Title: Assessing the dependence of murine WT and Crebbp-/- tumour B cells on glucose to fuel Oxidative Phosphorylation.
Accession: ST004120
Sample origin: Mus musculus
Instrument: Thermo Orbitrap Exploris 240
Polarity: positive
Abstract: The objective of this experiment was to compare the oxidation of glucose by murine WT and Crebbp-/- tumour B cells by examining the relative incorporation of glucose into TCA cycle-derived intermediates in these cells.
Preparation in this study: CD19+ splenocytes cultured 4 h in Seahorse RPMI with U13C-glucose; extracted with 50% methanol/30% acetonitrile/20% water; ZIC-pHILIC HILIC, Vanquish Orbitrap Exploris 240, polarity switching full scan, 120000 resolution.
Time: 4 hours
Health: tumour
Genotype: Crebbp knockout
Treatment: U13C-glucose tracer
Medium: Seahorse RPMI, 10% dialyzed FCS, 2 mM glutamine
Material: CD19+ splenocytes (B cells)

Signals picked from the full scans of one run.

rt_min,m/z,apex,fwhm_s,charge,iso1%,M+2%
9.06,215.103,9.3e4,47,-,-,-
9.06,681.618,8.9e4,5,-,-,-
9.06,540.600,8.7e4,4,-,-,-
9.06,631.093,8.3e4,6,-,-,-
9.06,320.993,8.0e4,6,-,-,-
9.06,732.058,7.6e4,8,-,-,-
9.06,257.165,6.9e4,21,-,-,-
9.06,490.074,6.6e4,8,-,-,-
9.06,184.079,6.6e4,7,-,-,-
9.06,157.097,6.2e4,47,-,-,-
9.08,305.027,9.2e5,9,1,5,-
9.08,706.103,6.1e5,6,1,16,-
9.08,446.047,5.4e5,7,-,-,-
9.08,494.133,5.0e5,9,1,16,-
9.08,343.012,4.0e5,8,-,-,-
9.08,466.021,3.5e5,7,-,-,-
9.08,220.004,3.3e5,10,-,-,-
9.08,710.075,3.3e5,9,1,20,16
9.08,847.122,2.5e5,5,-,-,-
9.08,587.066,2.5e5,6,-,-,-
9.08,635.153,2.3e5,7,1,18,-
9.08,143.030,2.2e5,7,-,-,-
9.08,728.086,2.1e5,6,-,-,-
9.08,325.092,2.0e5,8,-,-,-
9.08,607.040,1.8e5,6,-,-,-
9.08,851.094,1.7e5,8,-,-,-
9.08,564.202,1.6e5,7,-,-,-
9.08,349.055,1.6e5,9,-,-,-
9.08,646.584,1.4e5,5,-,-,-
9.08,730.049,1.4e5,6,-,-,-
9.08,212.138,1.2e5,8,-,-,-
9.08,589.030,1.1e5,6,-,-,-
9.08,611.109,9.6e4,6,-,-,-
9.08,468.028,9.3e4,7,-,-,-
9.08,495.090,8.4e4,6,-,-,-
9.08,776.172,7.3e4,6,-,-,-
9.08,142.023,7.0e4,7,-,-,-
9.08,600.118,5.8e4,4,-,-,-
9.09,212.090,6.7e5,11,-,-,-
9.09,164.008,6.6e5,12,-,-,-
9.09,212.102,6.0e5,26,-,-,-
9.09,431.092,1.6e5,9,-,-,-
9.09,401.151,1.3e5,25,-,-,-
9.09,462.012,1.3e5,6,-,-,-
9.09,719.080,8.3e4,5,-,-,-
9.09,587.053,7.8e4,6,-,-,-
9.09,229.199,7.1e4,121,-,-,-
9.09,488.003,7.1e4,8,-,-,-
9.09,603.031,6.2e4,6,-,-,-
9.09,144.031,5.9e4,8,-,-,-
9.09,413.081,5.6e4,5,-,-,-
9.11,118.086,7.0e5,5,-,-,-
9.11,715.092,1.7e5,9,1,47,65
9.11,354.071,1.1e5,10,-,-,-
9.11,657.135,5.9e4,6,-,-,-
9.12,569.056,4.7e5,12,-,-,-
9.12,565.179,1.1e5,12,1,46,-
9.12,182.084,5.4e4,9,-,-,-
9.14,212.105,1.8e5,7,-,-,-
9.14,545.987,1.2e5,5,-,-,-
9.14,663.062,1.0e5,4,-,-,-
9.15,639.125,6.5e5,5,1,24,9
9.15,644.142,3.1e5,4,1,34,17
9.15,422.979,2.0e5,4,-,-,-
9.15,299.970,1.9e5,3,-,-,-
9.15,401.918,7.9e4,4,-,-,-
9.15,283.967,7.5e4,5,-,-,-
9.15,473.073,7.0e4,4,-,-,-
9.15,403.004,6.8e4,4,-,-,-
9.17,161.107,6.3e5,56,-,-,-
9.17,379.936,3.0e5,6,-,-,-
9.17,432.050,1.0e5,26,-,-,-
9.17,261.985,1.0e5,4,-,-,-
9.17,457.927,9.4e4,5,-,-,-
9.17,524.927,6.3e4,4,-,-,-
9.19,136.062,3.6e5,21,1,16,-
9.19,502.945,2.7e5,6,-,-,-
9.19,655.857,6.1e4,11,-,-,-
9.19,435.957,5.9e4,9,-,-,-
9.20,459.903,9.3e5,10,-,-,-
9.20,481.885,2.3e5,13,-,-,-
9.20,557.880,7.3e4,12,-,-,-
9.20,443.943,6.2e4,9,-,-,-
9.22,240.003,7.0e4,9,-,-,-
9.23,507.918,1.0e5,11,-,-,-
9.23,599.836,9.7e4,11,-,-,-
9.23,612.814,8.2e4,12,-,-,-
9.23,409.941,7.8e4,11,-,-,-
9.23,294.938,7.3e4,11,-,-,-
9.23,653.787,7.2e4,10,-,-,-
9.23,605.895,6.9e4,9,-,-,-
9.23,311.965,6.9e4,10,-,-,-
9.25,116.011,1.2e5,10,-,-,-
9.25,490.892,5.4e4,13,-,-,-
9.26,514.838,1.9e5,18,-,-,-
9.26,400.901,1.4e5,12,-,-,-
9.26,120.966,6.9e4,36,-,-,-
9.28,433.887,6.7e5,16,1,5,-
9.28,531.864,1.7e5,18,-,-,-
9.28,196.961,1.5e5,12,-,-,-
9.28,392.915,1.1e5,10,-,-,-
9.28,98.984,8.8e4,11,-,-,-
9.28,658.742,6.2e4,12,-,-,-
9.29,438.843,6.4e5,23,-,-,-
9.29,629.841,1.1e5,17,-,-,-
9.31,279.686,1.1e5,17,2,36,-
9.31,414.897,9.5e4,26,-,-,-
9.31,540.834,7.7e4,21,-,-,-
9.32,573.820,1.1e5,18,-,-,-
9.32,218.943,8.3e4,19,-,-,-
9.34,118.086,7.5e5,363,-,-,-
9.34,336.894,5.2e5,27,1,6,-
9.34,212.089,3.4e5,6,-,-,-
9.34,88.076,2.7e5,557,-,-,-
9.36,654.771,1.6e5,23,-,-,-
9.36,528.839,1.1e5,37,-,-,-
9.37,353.921,1.7e5,30,-,-,-
9.37,556.794,8.6e4,21,-,-,-
9.37,536.819,7.5e4,23,-,-,-
9.39,447.068,8.1e5,7,1,13,4
9.39,324.059,2.8e5,17,1,10,-
9.39,414.884,2.7e5,40,-,-,-
9.39,452.085,2.0e5,7,-,-,-
9.39,329.076,6.5e4,15,-,-,-
9.40,194.085,7.2e5,6,-,-,-
9.40,460.825,1.4e5,21,-,-,-
9.42,631.150,1.3e5,8,-,-,-
9.42,640.180,6.8e4,7,-,-,-
9.43,396.861,5.5e4,35,-,-,-
9.45,649.930,1.1e5,25,-,-,-
9.48,627.949,1.5e5,22,-,-,-
9.48,676.753,7.9e4,18,-,-,-
9.48,373.912,7.4e4,62,-,-,-
9.48,436.879,6.3e4,32,-,-,-
9.48,626.816,5.8e4,24,-,-,-
9.48,498.809,5.4e4,42,-,-,-
9.49,74.096,2.8e5,17,-,-,-
9.49,297.160,9.3e4,159,-,-,-
9.49,332.885,6.9e4,41,-,-,-
9.49,212.138,6.2e4,10,-,-,-
9.49,212.054,5.4e4,9,-,-,-
9.51,430.862,2.0e5,44,-,-,-
9.51,436.866,9.7e4,29,-,-,-
9.51,578.776,8.1e4,26,-,-,-
9.56,212.089,4.5e5,16,-,-,-
9.56,358.876,2.6e5,33,-,-,-
9.57,241.216,5.6e4,229,-,-,-
9.59,587.099,9.6e4,8,-,-,-
9.59,452.844,6.9e4,57,-,-,-
9.60,405.010,3.3e5,9,1,11,10
9.60,410.026,2.4e5,8,-,-,-
9.60,595.065,1.6e5,7,1,19,23
9.60,600.081,1.5e5,8,-,-,-
9.60,676.076,8.6e4,8,-,-,-
9.60,589.106,8.2e4,8,-,-,-
9.60,338.902,8.0e4,43,-,-,-
9.60,212.138,6.9e4,8,-,-,-
9.60,573.083,5.7e4,7,-,-,-
9.62,590.109,6.4e5,8,1,14,22
9.62,595.126,4.8e5,8,1,15,9
9.62,671.060,1.0e5,8,-,-,-
9.62,594.123,9.8e4,8,-,-,-
9.62,357.934,8.9e4,51,-,-,-
9.62,212.110,6.2e4,25,-,-,-
9.63,291.130,2.1e5,8,1,21,-
9.66,212.089,4.2e5,15,-,-,-
9.66,241.180,5.5e4,121,-,-,-
9.68,194.085,1.0e6,29,-,-,-
9.68,212.138,7.8e4,31,-,-,-
9.71,418.843,5.6e4,12,-,-,-
9.72,332.054,1.6e5,152,-,-,-
9.72,380.858,1.5e5,50,-,-,-
9.74,369.082,1.8e5,8,-,-,-
9.74,478.835,1.1e5,37,-,-,-
9.74,549.990,6.0e4,30,-,-,-
9.76,364.065,4.9e5,10,1,16,-
9.76,386.047,1.0e5,10,-,-,-
9.76,855.840,7.9e4,9,-,-,-
9.76,527.995,5.9e4,36,-,-,-
9.77,427.095,7.6e4,7,-,-,-
9.77,575.153,5.4e4,6,-,-,-
9.79,432.008,8.0e4,20,-,-,-
9.80,240.925,1.5e5,57,-,-,-
9.80,258.663,9.1e4,14,-,-,-
9.80,569.964,6.3e4,33,-,-,-
9.82,422.036,3.0e5,17,-,-,-
9.82,427.053,2.7e5,16,1,12,-
9.82,484.277,8.0e4,7,-,-,-
9.82,489.998,6.8e4,71,-,-,-
9.83,242.642,9.3e5,10,2,28,-
9.85,426.991,1.1e5,17,-,-,-
9.88,90.091,5.6e5,32,-,-,-
9.88,105.110,1.1e5,12,-,-,-
9.91,366.211,7.4e4,252,-,-,-
9.96,510.010,1.4e5,38,-,-,-
9.99,212.088,4.7e5,27,-,-,-
9.99,514.024,1.7e5,30,-,-,-
9.99,725.926,5.7e4,32,-,-,-
10.00,509.007,1.7e5,35,-,-,-
10.00,515.027,9.4e4,32,-,-,-
